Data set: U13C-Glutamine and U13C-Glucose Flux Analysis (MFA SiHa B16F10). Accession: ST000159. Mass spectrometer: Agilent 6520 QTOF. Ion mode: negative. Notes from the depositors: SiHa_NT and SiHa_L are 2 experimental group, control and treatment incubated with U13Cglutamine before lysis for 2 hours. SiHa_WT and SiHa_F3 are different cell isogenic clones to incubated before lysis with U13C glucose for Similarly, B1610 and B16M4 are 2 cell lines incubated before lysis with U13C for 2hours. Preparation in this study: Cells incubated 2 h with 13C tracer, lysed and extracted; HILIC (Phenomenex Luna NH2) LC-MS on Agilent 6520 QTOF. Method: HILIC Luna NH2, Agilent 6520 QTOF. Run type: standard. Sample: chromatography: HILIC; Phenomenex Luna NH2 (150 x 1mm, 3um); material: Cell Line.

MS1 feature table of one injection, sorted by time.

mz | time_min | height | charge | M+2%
489.289 | 15.36 | 9.0e2 | - | -
594.777 | 15.36 | 8.4e2 | - | -
176.977 | 15.38 | 9.0e2 | - | -
518.844 | 15.38 | 8.8e2 | - | -
465.285 | 15.38 | 7.2e2 | - | -
214.914 | 15.40 | 1.4e3 | - | -
432.263 | 15.43 | 1.4e3 | - | -
473.289 | 15.43 | 1.4e3 | - | -
310.098 | 15.43 | 9.3e2 | - | -
519.323 | 15.43 | 7.3e2 | - | -
174.060 | 15.45 | 1.5e3 | - | -
1041.040 | 15.45 | 8.1e2 | - | -
199.969 | 15.45 | 7.8e2 | - | -
309.096 | 15.46 | 1.6e3 | - | -
463.281 | 15.46 | 1.0e3 | - | -
340.983 | 15.46 | 9.0e2 | - | -
309.100 | 15.48 | 1.6e3 | - | -
475.301 | 15.48 | 1.4e3 | - | -
517.090 | 15.48 | 7.4e2 | - | -
283.264 | 15.50 | 1.2e3 | - | -
457.832 | 15.50 | 8.5e2 | - | -
261.131 | 15.53 | 9.2e2 | - | -
209.934 | 15.53 | 9.1e2 | - | -
227.202 | 15.53 | 8.8e2 | - | -
289.060 | 15.53 | 7.9e2 | - | -
476.307 | 15.53 | 7.2e2 | - | -
578.812 | 15.55 | 8.5e2 | - | -
294.889 | 15.56 | 1.6e3 | - | -
325.167 | 15.56 | 1.3e3 | - | -
458.831 | 15.56 | 9.1e2 | - | -
514.947 | 15.58 | 1.7e3 | - | -
196.905 | 15.58 | 1.1e3 | - | -
607.381 | 15.58 | 9.5e2 | 1 | -
261.126 | 15.58 | 8.7e2 | - | -
278.152 | 15.58 | 7.6e2 | - | -
446.273 | 15.60 | 7.8e2 | - | -
274.881 | 15.61 | 1.4e3 | - | -
134.971 | 15.61 | 9.9e2 | - | -
235.111 | 15.61 | 9.1e2 | - | -
356.996 | 15.61 | 8.0e2 | - | -
265.003 | 15.63 | 1.3e3 | - | -
192.070 | 15.63 | 1.2e3 | - | -
177.039 | 15.63 | 1.2e3 | - | -
146.029 | 15.65 | 7.4e2 | - | -
275.107 | 15.66 | 1.2e3 | - | -
177.034 | 15.66 | 1.2e3 | - | -
312.903 | 15.66 | 1.1e3 | - | -
440.874 | 15.66 | 9.5e2 | - | -
176.979 | 15.66 | 9.3e2 | - | -
289.907 | 15.66 | 8.9e2 | - | -
211.077 | 15.66 | 7.4e2 | - | -
137.936 | 15.66 | 7.3e2 | - | -
371.869 | 15.66 | 7.3e2 | - | -
194.936 | 15.68 | 1.7e3 | - | -
338.893 | 15.68 | 1.5e3 | - | -
437.974 | 15.68 | 9.9e2 | - | -
430.834 | 15.70 | 1.4e3 | - | -
271.099 | 15.70 | 1.3e3 | - | -
217.101 | 15.70 | 8.7e2 | - | -
475.303 | 15.71 | 1.4e3 | - | -
533.812 | 15.71 | 9.7e2 | - | -
247.044 | 15.73 | 1.2e3 | - | -
552.819 | 15.73 | 1.2e3 | - | -
208.073 | 15.73 | 1.1e3 | - | -
390.250 | 15.73 | 1.1e3 | - | -
404.232 | 15.73 | 1.1e3 | - | -
415.874 | 15.73 | 9.9e2 | - | -
224.019 | 15.73 | 8.9e2 | - | -
457.288 | 15.73 | 7.8e2 | - | -
535.808 | 15.75 | 1.6e3 | - | -
489.288 | 15.75 | 1.0e3 | - | -
150.933 | 15.76 | 1.5e3 | - | -
187.098 | 15.76 | 1.1e3 | - | -
581.363 | 15.76 | 1.0e3 | - | -
354.856 | 15.76 | 7.9e2 | - | -
196.904 | 15.78 | 1.1e3 | - | -
435.275 | 15.78 | 9.2e2 | - | -
519.329 | 15.78 | 7.8e2 | - | -
413.861 | 15.78 | 7.4e2 | - | -
371.864 | 15.78 | 7.4e2 | - | -
405.156 | 15.80 | 1.3e3 | - | -
581.369 | 15.80 | 1.0e3 | - | -
289.906 | 15.80 | 8.3e2 | - | -
120.037 | 15.80 | 8.1e2 | - | -
438.969 | 15.80 | 7.6e2 | - | -
420.236 | 15.80 | 7.2e2 | - | -
308.078 | 15.81 | 1.0e3 | - | -
141.016 | 15.81 | 9.9e2 | - | -
186.973 | 15.81 | 8.9e2 | - | -
304.062 | 15.81 | 8.2e2 | - | -
273.010 | 15.81 | 7.6e2 | - | -
347.211 | 15.81 | 7.3e2 | - | -
287.914 | 15.83 | 1.0e3 | - | -
457.829 | 15.83 | 9.3e2 | - | -
257.924 | 15.83 | 8.7e2 | - | -
138.938 | 15.83 | 7.9e2 | - | -
490.801 | 15.83 | 7.2e2 | - | -
432.264 | 15.85 | 1.7e3 | - | -
143.106 | 15.85 | 9.6e2 | - | -
211.075 | 15.85 | 8.7e2 | - | -
358.880 | 15.85 | 7.6e2 | - | -
192.070 | 15.86 | 1.5e3 | - | -
247.049 | 15.86 | 1.0e3 | - | -
493.314 | 15.86 | 1.0e3 | - | -
434.291 | 15.86 | 9.3e2 | - | -
728.150 | 15.88 | 1.6e3 | - | -
275.106 | 15.88 | 1.4e3 | - | -
476.307 | 15.88 | 9.2e2 | - | -
474.290 | 15.88 | 7.3e2 | - | -
177.039 | 15.91 | 1.3e3 | - | -
318.145 | 15.91 | 9.6e2 | - | -
304.169 | 15.93 | 1.0e3 | - | -
404.232 | 15.95 | 1.2e3 | - | -
147.028 | 15.95 | 8.7e2 | - | -
406.245 | 15.96 | 9.8e2 | - | -
152.930 | 15.96 | 9.8e2 | - | -
418.248 | 15.96 | 9.5e2 | - | -
235.111 | 15.96 | 8.6e2 | - | -
211.080 | 15.98 | 8.8e2 | - | -
489.295 | 16.00 | 1.0e3 | - | -
135.018 | 16.00 | 7.2e2 | - | -
392.942 | 16.01 | 1.4e3 | - | -
285.096 | 16.01 | 1.3e3 | - | -
462.937 | 16.01 | 1.0e3 | - | -
137.937 | 16.01 | 7.9e2 | - | -
71.015 | 16.03 | 1.5e3 | - | -
272.888 | 16.03 | 1.2e3 | - | -
233.046 | 16.03 | 1.1e3 | - | -
227.200 | 16.03 | 8.7e2 | - | -
457.294 | 16.03 | 7.5e2 | - | -
247.050 | 16.03 | 7.5e2 | - | -
120.035 | 16.05 | 7.7e2 | - | -
247.055 | 16.05 | 7.3e2 | - | -
439.118 | 16.08 | 7.8e2 | - | -
257.929 | 16.10 | 7.2e2 | - | -
334.148 | 16.11 | 8.9e2 | - | -
313.968 | 16.13 | 1.3e3 | - | -
434.289 | 16.13 | 9.3e2 | - | -
315.964 | 16.13 | 8.1e2 | - | -
358.878 | 16.13 | 8.0e2 | - | -
417.269 | 16.13 | 8.0e2 | - | -
806.121 | 16.15 | 1.5e3 | - | -
316.960 | 16.15 | 7.6e2 | - | -
500.836 | 16.15 | 7.3e2 | - | -
477.297 | 16.18 | 7.9e2 | - | -
253.025 | 16.18 | 7.7e2 | - | -
691.977 | 16.20 | 1.3e3 | - | -
177.037 | 16.20 | 1.1e3 | - | -
439.111 | 16.20 | 8.0e2 | - | -
1030.014 | 16.21 | 1.6e3 | - | -
141.017 | 16.21 | 1.3e3 | - | -
195.035 | 16.21 | 1.2e3 | - | -
312.900 | 16.21 | 8.4e2 | - | -
138.979 | 16.23 | 1.3e3 | - | -
578.811 | 16.23 | 1.0e3 | - | -
171.063 | 16.23 | 9.4e2 | - | -
266.150 | 16.23 | 8.8e2 | - | -
318.149 | 16.25 | 1.2e3 | - | -
313.972 | 16.25 | 7.6e2 | - | -
384.967 | 16.26 | 1.5e3 | 1 | -
259.920 | 16.26 | 1.1e3 | - | -
331.555 | 16.26 | 8.7e2 | - | -
227.202 | 16.26 | 8.3e2 | - | -
152.932 | 16.26 | 8.1e2 | - | -
430.842 | 16.26 | 7.6e2 | - | -
500.841 | 16.26 | 7.3e2 | - | -
171.067 | 16.26 | 7.2e2 | - | -
294.890 | 16.28 | 1.2e3 | - | -
686.097 | 16.30 | 8.9e2 | - | -
306.992 | 16.30 | 8.4e2 | - | -
349.905 | 16.30 | 8.0e2 | - | -
439.874 | 16.30 | 7.2e2 | - | -
439.116 | 16.31 | 1.2e3 | - | -
334.863 | 16.31 | 1.1e3 | - | -
428.872 | 16.31 | 8.6e2 | - | -
285.100 | 16.33 | 1.2e3 | - | -
150.932 | 16.33 | 1.2e3 | - | -
176.926 | 16.33 | 8.0e2 | - | -
312.984 | 16.33 | 7.7e2 | - | -
350.897 | 16.36 | 1.1e3 | - | -
257.926 | 16.36 | 9.9e2 | - | -
270.936 | 16.38 | 1.6e3 | - | -
365.930 | 16.38 | 1.6e3 | - | -
474.289 | 16.38 | 8.0e2 | - | -
118.944 | 16.40 | 1.2e3 | - | -
408.872 | 16.40 | 1.2e3 | - | -
446.902 | 16.40 | 7.4e2 | - | -
265.010 | 16.41 | 9.4e2 | - | -
336.995 | 16.43 | 1.4e3 | - | -
367.925 | 16.43 | 1.3e3 | - | -
412.830 | 16.43 | 1.2e3 | - | -
271.100 | 16.43 | 1.1e3 | - | -
450.288 | 16.43 | 8.7e2 | - | -
192.959 | 16.43 | 7.9e2 | - | -
643.363 | 16.43 | 7.9e2 | - | -
477.291 | 16.45 | 8.4e2 | - | -
318.889 | 16.45 | 7.5e2 | - | -
318.151 | 16.46 | 8.7e2 | - | -
368.923 | 16.46 | 7.2e2 | - | -
193.059 | 16.48 | 8.5e2 | - | -
